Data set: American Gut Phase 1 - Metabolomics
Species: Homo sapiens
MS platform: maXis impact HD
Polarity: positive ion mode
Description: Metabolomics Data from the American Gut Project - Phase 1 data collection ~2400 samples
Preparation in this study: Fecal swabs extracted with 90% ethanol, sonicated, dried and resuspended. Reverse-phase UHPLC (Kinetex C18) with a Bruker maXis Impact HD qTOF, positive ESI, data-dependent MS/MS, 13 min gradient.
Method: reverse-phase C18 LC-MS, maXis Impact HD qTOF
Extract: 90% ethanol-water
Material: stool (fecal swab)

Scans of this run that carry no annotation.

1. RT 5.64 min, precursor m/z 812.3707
mass	156.0340	182.0568	183.2079	377.3643	511.2003	548.9345	733.5600	752.3440	804.9512	812.3674
I(rel)	0.43	0.40	0.36	0.40	0.47	0.39	0.38	0.38	0.36	1.00

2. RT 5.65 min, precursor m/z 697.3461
mass	133.0854	187.1443	235.1381	371.1019	371.1644	372.1646	373.1651	389.1837	418.2221	516.2618
I(rel)	0.11	0.06	0.06	0.11	1.00	0.31	0.10	0.08	0.07	0.08

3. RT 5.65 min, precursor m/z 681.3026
mass	359.2187	441.2258	501.2481	547.0095	561.2650	562.2636	621.2842	671.3693	679.4554	681.3066
I(rel)	0.09	0.16	0.13	0.15	0.18	0.12	0.28	0.10	0.18	1.00

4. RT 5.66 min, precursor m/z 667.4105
mass	89.0613	323.2145	342.2184	345.1993	359.2284	487.2749	587.2972	608.3107	665.3314	665.4373
I(rel)	0.80	0.91	0.64	0.75	1.00	0.96	0.69	0.71	0.92	0.67

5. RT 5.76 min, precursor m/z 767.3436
mass	198.1385	241.1362	261.1576	527.2717	587.2785	589.3221	647.3126	707.3265	747.3701	767.3531
I(rel)	0.11	0.09	0.08	0.10	0.10	0.13	0.18	0.23	0.10	1.00

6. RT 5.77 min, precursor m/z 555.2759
mass	89.0642	133.0869	173.0880	190.1454	337.1682	473.3414	473.3782	491.1703	553.2859	555.2775
I(rel)	0.13	0.10	0.09	0.11	0.15	0.11	0.10	0.10	0.13	1.00

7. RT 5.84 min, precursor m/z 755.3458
mass	253.1949	313.2177	515.2641	635.3066	636.3060	695.3269	696.3332	753.3690	753.4966	755.3474
I(rel)	0.11	0.10	0.06	0.10	0.07	0.24	0.07	0.24	0.44	1.00

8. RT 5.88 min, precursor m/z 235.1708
mass	123.1156	138.1361	155.9774	167.0220	179.1068	180.1097	182.1462	191.1028	235.1706
I(rel)	0.01	0.02	0.03	0.02	0.16	0.02	0.03	0.02	1.00

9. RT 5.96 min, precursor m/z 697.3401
mass	133.0875	149.1341	159.1223	397.2665	515.3026	577.2988	635.3375	637.3246	695.3605	697.3458
I(rel)	0.16	0.13	0.16	0.14	0.20	0.18	0.24	0.33	1.00	0.66

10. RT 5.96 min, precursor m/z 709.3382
mass	89.0591	133.0869	171.1195	295.6974	469.2520	589.3074	590.3178	649.3172	706.4230	709.3454
I(rel)	0.18	0.16	0.13	0.10	0.10	0.14	0.10	0.19	0.14	1.00

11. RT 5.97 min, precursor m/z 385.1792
mass	91.0534	121.0998	133.0682	135.1122	165.1599	205.1639	206.1903	244.1182	252.0527	385.1797
I(rel)	0.08	0.06	0.12	0.07	0.06	0.09	0.07	0.08	0.07	1.00

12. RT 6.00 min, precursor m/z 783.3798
mass	107.0880	601.3279	661.3512	721.3774	723.3388	723.3767	779.3309	779.3840	781.3956	783.3727
I(rel)	0.16	0.20	0.25	0.24	0.20	0.17	0.18	0.23	1.00	0.74
